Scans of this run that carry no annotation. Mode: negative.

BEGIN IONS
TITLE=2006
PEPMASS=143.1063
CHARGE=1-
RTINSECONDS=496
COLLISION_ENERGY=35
57.0330 2
59.0124 3
73.0280 4
83.0487 4
87.0072 4
89.0132 4
97.0645 4
99.0437 13
99.0800 6
100.0026 12
113.0229 2
115.0386 2
125.0594 6
143.1062 100
END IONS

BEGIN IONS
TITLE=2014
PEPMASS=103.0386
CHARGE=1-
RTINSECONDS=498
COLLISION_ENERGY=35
57.0331 9
59.0124 100
60.0077 9
60.9916 9
61.9949 5
62.9958 2
72.0076 3
73.0280 38
74.0231 3
85.0279 4
103.0386 63
END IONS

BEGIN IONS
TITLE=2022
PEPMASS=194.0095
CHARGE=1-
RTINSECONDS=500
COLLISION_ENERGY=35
65.9971 100
102.0083 46
142.0031 2
164.0115 2
166.0142 2
194.0093 67
END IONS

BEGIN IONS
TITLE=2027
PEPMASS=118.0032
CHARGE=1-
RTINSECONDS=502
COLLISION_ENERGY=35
65.9970 9
73.0280 1
80.0179 1
118.0032 100
END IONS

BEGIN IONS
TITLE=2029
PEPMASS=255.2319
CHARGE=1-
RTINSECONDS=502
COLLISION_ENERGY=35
255.2318 100
255.2867 1
END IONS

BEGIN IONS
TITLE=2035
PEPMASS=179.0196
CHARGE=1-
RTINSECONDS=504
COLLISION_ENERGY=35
65.0131 100
65.9971 53
87.0073 3
93.0080 5
108.0188 16
109.0028 82
126.0086 3
136.0137 46
152.0088 6
161.0439 3
161.9931 4
179.0220 11
END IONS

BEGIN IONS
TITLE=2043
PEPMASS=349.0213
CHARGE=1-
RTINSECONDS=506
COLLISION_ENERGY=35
157.0142 7
165.0192 100
190.0143 9
206.0096 4
266.0211 11
293.0320 13
294.0155 23
321.0263 11
349.0202 29
END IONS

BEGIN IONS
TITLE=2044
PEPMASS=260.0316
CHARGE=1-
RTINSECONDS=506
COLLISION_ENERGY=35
190.0144 100
206.0094 3
217.0256 39
260.0323 2
END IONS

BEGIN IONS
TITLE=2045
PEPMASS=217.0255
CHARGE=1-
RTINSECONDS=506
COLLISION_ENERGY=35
190.0145 100
217.0256 25
END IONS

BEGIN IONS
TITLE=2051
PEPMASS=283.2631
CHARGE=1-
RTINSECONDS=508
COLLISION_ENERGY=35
190.0142 1
256.0370 3
283.2631 100
END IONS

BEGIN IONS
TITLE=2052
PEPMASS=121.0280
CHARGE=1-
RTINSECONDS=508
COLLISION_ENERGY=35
65.9971 34
66.0334 1
67.0001 1
76.0381 1
79.9558 1
93.0331 9
94.0284 6
94.9917 3
121.0281 100
END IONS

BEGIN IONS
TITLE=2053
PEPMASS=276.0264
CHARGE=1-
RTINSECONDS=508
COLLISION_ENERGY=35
102.0081 4
178.0148 4
180.0303 6
190.0145 17
205.0257 17
206.0095 100
233.0205 2
249.0169 3
276.0277 8
END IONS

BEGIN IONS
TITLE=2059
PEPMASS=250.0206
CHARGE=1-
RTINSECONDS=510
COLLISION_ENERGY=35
93.0080 9
108.0189 4
109.0029 19
133.9983 4
136.0138 7
136.9978 8
166.0530 13
180.0039 100
180.0295 54
196.0252 6
206.0097 7
207.0150 15
207.0414 6
222.0525 8
END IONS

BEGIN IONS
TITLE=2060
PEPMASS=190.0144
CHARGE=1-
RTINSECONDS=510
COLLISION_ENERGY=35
65.0131 1
65.9969 2
93.0078 1
111.0073 1
114.0082 1
121.0029 1
136.9975 1
148.0134 1
164.0088 1
190.0145 100
END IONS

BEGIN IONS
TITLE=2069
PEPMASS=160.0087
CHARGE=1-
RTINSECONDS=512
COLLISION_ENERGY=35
59.0126 13
65.0131 100
65.9970 49
71.0124 12
73.0281 13
89.0131 32
90.0083 93
102.0085 18
105.0079 40
116.0492 15
117.0193 80
128.0113 12
133.0028 78
133.0139 14
END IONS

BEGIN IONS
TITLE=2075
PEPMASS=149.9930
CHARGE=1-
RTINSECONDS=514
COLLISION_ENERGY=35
97.9868 4
106.0031 74
121.9980 13
149.9928 100
END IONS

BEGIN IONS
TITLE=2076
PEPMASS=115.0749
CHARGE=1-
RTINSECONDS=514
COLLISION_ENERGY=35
59.0124 7
71.0123 4
71.0487 45
72.0439 2
73.0280 1
74.0233 4
74.9922 3
87.0548 1
88.0388 2
89.0129 3
97.0280 5
97.0390 2
98.0230 3
115.0749 100
END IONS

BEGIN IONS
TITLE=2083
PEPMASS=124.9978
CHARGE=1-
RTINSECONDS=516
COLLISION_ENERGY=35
75.9968 1
81.0080 2
124.9978 100
END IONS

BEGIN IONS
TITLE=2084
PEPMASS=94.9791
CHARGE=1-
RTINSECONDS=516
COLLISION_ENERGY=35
76.9686 100
94.9791 59
END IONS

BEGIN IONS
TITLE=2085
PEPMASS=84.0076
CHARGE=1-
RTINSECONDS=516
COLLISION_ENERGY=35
63.3309 24
63.7917 25
67.7765 26
84.0074 100
END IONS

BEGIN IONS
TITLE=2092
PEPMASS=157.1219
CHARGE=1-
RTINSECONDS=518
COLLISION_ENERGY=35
74.9922 1
83.0122 1
90.9698 7
97.0644 1
102.0083 53
113.0592 11
113.0957 3
130.0031 15
139.0747 2
157.1220 100
END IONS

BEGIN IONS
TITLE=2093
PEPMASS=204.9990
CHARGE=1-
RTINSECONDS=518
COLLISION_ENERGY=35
65.9971 2
89.9970 7
90.0082 11
102.0083 14
117.0080 6
121.9981 4
133.9981 100
149.9929 72
161.9931 9
177.9886 17
178.0143 21
205.0000 3
END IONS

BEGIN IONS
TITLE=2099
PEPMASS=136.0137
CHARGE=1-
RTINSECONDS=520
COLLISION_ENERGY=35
65.0131 64
65.9970 100
67.0003 2
93.0080 10
109.0028 9
109.9405 24
136.0137 90
END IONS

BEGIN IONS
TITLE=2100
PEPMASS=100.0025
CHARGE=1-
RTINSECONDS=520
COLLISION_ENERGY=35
56.9945 3
58.0284 3
60.9917 2
72.9916 86
82.0283 4
100.0025 100
END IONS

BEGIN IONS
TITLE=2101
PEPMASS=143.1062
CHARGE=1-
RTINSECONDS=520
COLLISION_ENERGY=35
59.0124 3
71.0486 2
73.0280 5
83.0487 4
87.0073 4
89.0130 3
97.0645 4
99.0437 10
99.0801 7
100.0026 11
113.0230 2
115.0386 2
125.0592 6
143.1062 100
END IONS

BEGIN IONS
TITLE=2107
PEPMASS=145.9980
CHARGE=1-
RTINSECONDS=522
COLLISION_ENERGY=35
65.9971 100
67.0004 3
87.0072 3
102.0083 7
145.9981 42
END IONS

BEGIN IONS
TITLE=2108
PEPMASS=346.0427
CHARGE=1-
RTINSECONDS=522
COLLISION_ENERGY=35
180.0301 4
190.0145 23
205.0254 8
206.0095 36
260.0316 5
276.0265 100
286.0110 7
319.0320 10
END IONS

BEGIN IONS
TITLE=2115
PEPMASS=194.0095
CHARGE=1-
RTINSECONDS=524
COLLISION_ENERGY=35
65.9971 100
102.0083 45
142.0030 3
166.0143 2
194.0094 70
END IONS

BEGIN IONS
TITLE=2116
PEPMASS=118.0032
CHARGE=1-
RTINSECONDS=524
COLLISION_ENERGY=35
59.0122 1
65.9971 9
73.0277 1
74.0231 1
74.0313 3
118.0032 100
END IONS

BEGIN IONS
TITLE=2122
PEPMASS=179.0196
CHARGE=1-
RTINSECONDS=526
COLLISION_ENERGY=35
65.0131 100
65.9971 54
87.0071 3
93.0079 5
108.0188 17
109.0028 84
126.0086 3
136.0137 51
152.0087 6
161.0440 3
161.9930 5
179.0220 11
END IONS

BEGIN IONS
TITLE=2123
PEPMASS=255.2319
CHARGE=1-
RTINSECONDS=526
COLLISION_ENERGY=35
255.2320 100
255.2870 1
END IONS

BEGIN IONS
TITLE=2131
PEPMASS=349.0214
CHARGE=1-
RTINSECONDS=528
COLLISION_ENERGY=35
157.0142 6
165.0192 100
190.0143 8
206.0093 4
266.0212 11
293.0319 12
294.0157 24
321.0264 12
349.0204 29
END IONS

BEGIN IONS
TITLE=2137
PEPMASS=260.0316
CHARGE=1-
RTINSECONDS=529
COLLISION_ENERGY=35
190.0145 100
206.0092 3
217.0257 39
260.0319 2
END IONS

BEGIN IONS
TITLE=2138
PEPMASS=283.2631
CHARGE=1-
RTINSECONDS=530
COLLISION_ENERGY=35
135.9437 1
256.0366 3
283.2631 100
END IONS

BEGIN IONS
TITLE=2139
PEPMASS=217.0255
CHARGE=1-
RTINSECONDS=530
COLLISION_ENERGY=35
190.0145 100
191.0182 3
217.0256 25
END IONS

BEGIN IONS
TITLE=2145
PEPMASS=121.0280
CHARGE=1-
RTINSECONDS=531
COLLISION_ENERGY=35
65.9971 27
66.0334 1
79.9558 1
93.0331 9
94.0284 5
94.9917 2
108.0198 1
113.0204 1
121.0281 100
END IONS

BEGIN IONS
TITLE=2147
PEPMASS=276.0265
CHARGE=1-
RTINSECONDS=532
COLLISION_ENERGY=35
102.0079 3
178.0143 5
180.0303 8
190.0145 17
194.0100 3
205.0257 16
206.0095 100
249.0163 3
276.0271 9
END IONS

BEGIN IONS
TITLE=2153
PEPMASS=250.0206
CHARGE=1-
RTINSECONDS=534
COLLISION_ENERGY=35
93.0079 8
108.0190 5
109.0028 19
133.9980 5
136.0138 5
136.9978 9
166.0530 14
180.0039 100
180.0294 49
196.0251 6
206.0094 6
207.0150 13
207.0414 6
222.0526 7
END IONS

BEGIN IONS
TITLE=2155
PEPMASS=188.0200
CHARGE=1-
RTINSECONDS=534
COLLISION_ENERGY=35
65.0130 17
65.9970 16
90.0081 7
117.0080 12
117.0192 5
118.0033 100
126.0994 4
139.9365 5
144.0190 4
145.0137 6
148.9602 5
160.0140 16
160.0256 4
161.0091 52
END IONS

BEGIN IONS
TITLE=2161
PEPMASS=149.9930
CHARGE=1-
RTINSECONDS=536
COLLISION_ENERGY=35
97.9868 4
106.0032 76
121.9981 15
149.9929 100
END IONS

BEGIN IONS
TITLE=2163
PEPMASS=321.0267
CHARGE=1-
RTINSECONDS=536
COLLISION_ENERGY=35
165.0193 100
190.0146 9
266.0206 13
293.0320 16
END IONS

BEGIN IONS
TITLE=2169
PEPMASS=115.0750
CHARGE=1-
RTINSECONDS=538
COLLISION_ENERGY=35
59.0124 7
69.0327 1
71.0124 3
71.0488 44
72.0441 4
73.0278 1
74.0233 3
74.9925 3
87.0548 1
89.0128 2
97.0281 5
97.0393 1
98.0231 4
115.0749 100
END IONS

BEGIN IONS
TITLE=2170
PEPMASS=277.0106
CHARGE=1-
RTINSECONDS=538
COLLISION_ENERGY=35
102.0083 2
178.0148 2
190.0144 4
206.0096 100
207.0131 8
277.0099 14
END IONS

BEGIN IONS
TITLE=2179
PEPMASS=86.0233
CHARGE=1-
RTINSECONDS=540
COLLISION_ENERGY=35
58.0889 1
59.0124 3
86.0233 100
END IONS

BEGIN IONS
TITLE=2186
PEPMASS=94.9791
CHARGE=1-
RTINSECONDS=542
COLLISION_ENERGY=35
76.9686 100
94.9791 56
END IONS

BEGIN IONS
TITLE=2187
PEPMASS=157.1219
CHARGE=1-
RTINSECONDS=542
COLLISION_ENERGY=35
59.0123 1
74.0232 1
74.9922 1
83.0123 2
90.9698 8
97.0644 1
102.0083 41
113.0593 11
113.0958 3
114.0624 1
114.0909 1
130.0032 10
139.0742 1
157.1220 100
END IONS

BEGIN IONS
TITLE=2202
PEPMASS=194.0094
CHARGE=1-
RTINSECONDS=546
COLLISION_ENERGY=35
65.9971 100
102.0083 47
142.0031 3
166.0149 3
194.0095 69
END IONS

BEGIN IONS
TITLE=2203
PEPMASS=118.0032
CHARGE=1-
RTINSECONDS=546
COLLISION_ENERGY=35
59.0122 1
65.9970 8
74.0233 1
74.0314 2
99.9058 1
118.0033 100
END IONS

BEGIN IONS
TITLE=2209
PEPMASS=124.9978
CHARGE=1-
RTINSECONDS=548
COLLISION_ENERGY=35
50.0011 1
58.0252 1
81.0079 1
110.0267 1
124.9979 100
END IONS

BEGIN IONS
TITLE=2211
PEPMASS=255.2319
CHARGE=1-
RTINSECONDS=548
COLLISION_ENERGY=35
255.2320 100
255.2868 1
END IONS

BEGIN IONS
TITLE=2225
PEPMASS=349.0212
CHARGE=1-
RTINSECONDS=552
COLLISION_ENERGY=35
157.0142 6
165.0193 100
190.0142 9
206.0097 5
266.0212 10
293.0321 13
294.0157 23
321.0265 11
349.0203 28
END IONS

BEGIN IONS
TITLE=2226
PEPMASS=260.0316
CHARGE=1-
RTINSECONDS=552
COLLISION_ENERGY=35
190.0145 100
206.0092 3
217.0256 39
260.0322 2
END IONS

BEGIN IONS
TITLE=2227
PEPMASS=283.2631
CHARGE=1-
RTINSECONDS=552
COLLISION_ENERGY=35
135.9434 1
190.0150 1
229.0265 1
256.0369 4
283.2631 100
END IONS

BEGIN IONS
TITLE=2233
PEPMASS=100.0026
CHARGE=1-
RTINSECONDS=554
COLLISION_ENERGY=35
56.9945 3
58.0284 2
59.0125 2
60.9917 2
72.9917 74
82.0284 5
100.0026 100
END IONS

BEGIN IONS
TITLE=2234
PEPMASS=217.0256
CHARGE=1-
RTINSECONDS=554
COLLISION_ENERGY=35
190.0145 100
217.0257 25
END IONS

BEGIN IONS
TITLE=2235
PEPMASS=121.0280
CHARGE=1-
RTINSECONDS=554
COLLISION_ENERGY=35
65.9971 27
66.0332 1
67.0003 1
71.0123 1
76.0378 1
79.9557 1
92.0253 1
93.0332 10
94.0284 5
94.9915 3
114.0693 1
121.0282 100
END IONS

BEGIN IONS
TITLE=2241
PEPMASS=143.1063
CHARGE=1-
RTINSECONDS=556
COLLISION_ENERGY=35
59.0125 3
71.0487 2
73.0280 4
83.0488 4
87.0074 4
89.0130 3
97.0645 4
99.0437 10
99.0802 7
100.0025 11
113.0230 2
116.0238 2
125.0594 5
143.1062 100
END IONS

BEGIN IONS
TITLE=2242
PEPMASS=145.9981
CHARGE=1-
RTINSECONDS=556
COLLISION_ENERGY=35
65.9971 100
67.0005 3
87.0074 3
102.0083 9
145.9981 46
END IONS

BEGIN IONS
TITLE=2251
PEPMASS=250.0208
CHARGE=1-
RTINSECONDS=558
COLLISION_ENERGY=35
93.0079 9
108.0187 6
109.0028 18
133.9981 5
136.0136 5
136.9978 10
166.0530 13
180.0039 100
180.0295 49
196.0255 6
206.0094 6
207.0149 13
207.0413 6
222.0526 7
END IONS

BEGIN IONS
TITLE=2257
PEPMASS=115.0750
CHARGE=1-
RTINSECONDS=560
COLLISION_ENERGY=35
59.0124 6
71.0123 4
71.0488 42
72.0439 3
73.0279 1
74.0232 3
74.9923 3
87.0550 1
88.0389 1
89.0129 3
97.0279 4
98.0234 3
115.0749 100
END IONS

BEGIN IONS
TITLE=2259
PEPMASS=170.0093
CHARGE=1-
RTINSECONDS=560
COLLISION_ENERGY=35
65.9971 48
89.0128 15
96.9586 30
100.9865 18
102.0081 18
118.0033 48
126.0993 14
127.0752 51
127.1112 13
142.1221 24
142.9638 38
144.0188 100
153.0905 31
170.0096 39
END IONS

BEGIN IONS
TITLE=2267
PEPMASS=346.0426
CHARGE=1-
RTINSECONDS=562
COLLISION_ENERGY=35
180.0300 4
190.0145 22
205.0253 8
206.0095 35
260.0315 5
276.0265 100
286.0110 7
319.0323 10
END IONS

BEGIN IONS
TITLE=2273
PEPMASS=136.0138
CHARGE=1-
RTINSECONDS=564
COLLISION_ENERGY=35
65.0131 60
65.9971 100
93.0080 11
109.0028 9
109.9406 21
136.0137 95
END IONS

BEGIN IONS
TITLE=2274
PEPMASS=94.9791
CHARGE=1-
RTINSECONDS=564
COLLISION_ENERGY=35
76.9686 100
94.9791 63
END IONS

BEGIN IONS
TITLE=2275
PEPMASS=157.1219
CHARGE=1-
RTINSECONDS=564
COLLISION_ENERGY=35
74.9922 1
83.0123 2
90.9699 7
97.0644 1
102.0083 44
113.0593 9
113.0958 3
129.0543 1
130.0032 13
139.0748 1
157.1220 100
END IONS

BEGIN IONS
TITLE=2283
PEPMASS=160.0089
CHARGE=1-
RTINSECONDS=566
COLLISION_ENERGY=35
59.0123 11
65.0131 100
65.9971 51
73.0283 13
77.0129 10
89.0130 29
90.0083 90
102.0084 16
105.0080 47
116.0489 20
117.0193 70
130.0497 10
133.0031 68
133.0141 14
END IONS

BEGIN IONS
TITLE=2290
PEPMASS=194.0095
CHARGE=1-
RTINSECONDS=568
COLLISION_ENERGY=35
65.9971 100
102.0083 45
118.0033 2
142.0027 3
164.0119 2
166.0147 3
194.0095 69
END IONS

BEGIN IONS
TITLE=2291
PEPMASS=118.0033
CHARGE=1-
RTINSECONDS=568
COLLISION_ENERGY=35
59.0049 1
59.0124 1
65.9971 8
74.0232 2
74.0313 2
118.0033 100
END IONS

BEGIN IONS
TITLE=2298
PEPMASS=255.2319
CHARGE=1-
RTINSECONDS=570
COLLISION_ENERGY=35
255.2320 100
255.2881 1
END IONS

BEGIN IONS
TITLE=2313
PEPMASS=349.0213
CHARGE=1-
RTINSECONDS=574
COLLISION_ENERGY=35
157.0141 6
165.0193 100
190.0144 9
206.0098 5
266.0212 11
279.0291 2
293.0320 13
294.0156 25
321.0262 11
349.0204 27
END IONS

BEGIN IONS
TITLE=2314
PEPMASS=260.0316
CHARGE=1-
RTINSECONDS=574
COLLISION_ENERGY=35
190.0145 100
206.0096 3
217.0256 38
260.0320 2
END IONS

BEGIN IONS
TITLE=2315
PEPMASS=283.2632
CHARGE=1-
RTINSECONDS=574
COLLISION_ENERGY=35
190.0147 1
229.0255 1
256.0368 3
283.2632 100
END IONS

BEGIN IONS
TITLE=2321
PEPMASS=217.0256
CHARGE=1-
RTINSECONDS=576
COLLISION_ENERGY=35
190.0145 100
191.0182 2
217.0256 25
END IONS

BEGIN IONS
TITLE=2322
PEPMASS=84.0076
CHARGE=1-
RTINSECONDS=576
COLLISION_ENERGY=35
50.5657 28
84.0076 100
END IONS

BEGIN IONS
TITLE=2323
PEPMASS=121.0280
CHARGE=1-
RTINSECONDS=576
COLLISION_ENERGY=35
65.9971 26
66.0333 1
76.0381 1
79.9559 1
93.0332 11
94.0284 6
94.9917 4
121.0282 100
END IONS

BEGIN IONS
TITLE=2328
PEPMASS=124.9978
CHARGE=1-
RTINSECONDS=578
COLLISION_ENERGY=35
81.0078 1
124.9979 100
END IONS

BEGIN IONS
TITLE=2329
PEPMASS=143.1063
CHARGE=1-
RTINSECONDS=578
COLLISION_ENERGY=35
57.0332 2
59.0124 4
71.0487 2
73.0280 4
83.0487 4
87.0072 3
89.0131 3
97.0643 3
99.0437 11
99.0801 6
100.0026 11
113.0228 2
125.0594 6
143.1062 100
END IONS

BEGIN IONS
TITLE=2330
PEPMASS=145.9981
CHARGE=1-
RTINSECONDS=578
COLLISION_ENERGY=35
59.0123 2
65.9971 100
67.0005 3
74.0232 2
87.0072 3
102.0083 9
145.9982 46
END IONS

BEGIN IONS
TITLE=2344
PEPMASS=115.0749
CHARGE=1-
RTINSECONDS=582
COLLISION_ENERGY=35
59.0124 7
69.0330 1
71.0124 4
71.0487 41
72.0440 4
73.0280 1
74.0232 3
74.9924 3
87.0548 2
89.0129 2
97.0282 5
97.0392 1
98.0233 3
115.0749 100
END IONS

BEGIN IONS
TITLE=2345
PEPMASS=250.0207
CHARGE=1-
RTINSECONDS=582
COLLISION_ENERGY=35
93.0080 8
108.0189 5
109.0029 16
133.9982 5
136.0137 6
136.9977 9
166.0530 14
180.0039 100
180.0294 47
196.0252 6
206.0094 6
207.0149 13
207.0414 6
222.0526 7
END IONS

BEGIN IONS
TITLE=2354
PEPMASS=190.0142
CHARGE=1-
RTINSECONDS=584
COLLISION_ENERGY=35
65.9970 1
85.0277 1
87.0072 1
111.0073 2
114.0080 1
120.0189 1
121.0030 1
136.0136 1
136.9974 2
141.9358 1
148.0133 1
149.9603 1
164.0093 1
190.0145 100
END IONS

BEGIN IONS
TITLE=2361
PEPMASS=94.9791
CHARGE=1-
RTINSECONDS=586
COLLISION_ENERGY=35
76.9686 100
94.9792 65
END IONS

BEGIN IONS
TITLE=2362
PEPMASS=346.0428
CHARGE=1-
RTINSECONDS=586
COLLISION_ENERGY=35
180.0304 4
190.0146 22
205.0254 8
206.0095 37
260.0323 5
276.0265 100
286.0111 8
319.0323 11
END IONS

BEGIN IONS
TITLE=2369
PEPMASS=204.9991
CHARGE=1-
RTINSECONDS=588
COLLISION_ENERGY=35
89.9971 3
90.0082 11
102.0082 6
117.0080 3
121.9983 4
133.9981 100
149.9930 68
161.9931 9
177.9882 16
178.0141 11
205.0001 3
END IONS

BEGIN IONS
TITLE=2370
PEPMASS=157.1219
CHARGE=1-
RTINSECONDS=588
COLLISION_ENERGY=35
74.9923 1
83.0123 2
87.0435 1
90.9699 9
97.0643 1
102.0083 40
113.0593 9
113.0958 3
114.0626 1
130.0032 12
139.0751 1
157.1220 100
END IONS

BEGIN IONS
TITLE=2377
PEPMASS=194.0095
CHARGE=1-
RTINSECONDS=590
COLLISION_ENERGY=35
65.9971 100
102.0083 46
118.0032 2
142.0032 3
164.0116 2
166.0148 3
194.0094 70
END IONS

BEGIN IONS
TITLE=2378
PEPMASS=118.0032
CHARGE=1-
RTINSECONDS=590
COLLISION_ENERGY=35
53.9245 1
65.9971 8
74.0233 1
74.0313 1
118.0033 100
END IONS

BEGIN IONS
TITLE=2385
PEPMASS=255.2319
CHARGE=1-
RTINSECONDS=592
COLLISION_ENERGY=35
255.2320 100
255.2868 1
END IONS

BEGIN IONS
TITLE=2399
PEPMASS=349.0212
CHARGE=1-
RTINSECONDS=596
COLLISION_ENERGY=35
157.0141 7
165.0193 100
190.0144 8
206.0096 5
241.0253 2
266.0211 10
293.0322 13
294.0156 24
321.0265 10
349.0204 29
END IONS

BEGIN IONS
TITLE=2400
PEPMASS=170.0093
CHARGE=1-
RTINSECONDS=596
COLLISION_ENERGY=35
65.9970 58
89.0130 20
96.9586 26
100.9865 25
111.0801 18
118.0032 32
126.0993 23
127.0752 61
127.1114 21
142.1219 26
142.9637 38
144.0189 100
153.0907 23
170.0090 23
END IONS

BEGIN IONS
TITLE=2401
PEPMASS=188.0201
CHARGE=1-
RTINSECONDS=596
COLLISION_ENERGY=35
65.0131 21
65.9971 19
90.0081 7
117.0078 9
117.0191 4
118.0033 100
125.0956 4
139.9365 5
144.0188 4
145.0139 6
148.9605 6
160.0138 21
160.0255 5
161.0091 55
END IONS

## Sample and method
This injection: blank injection
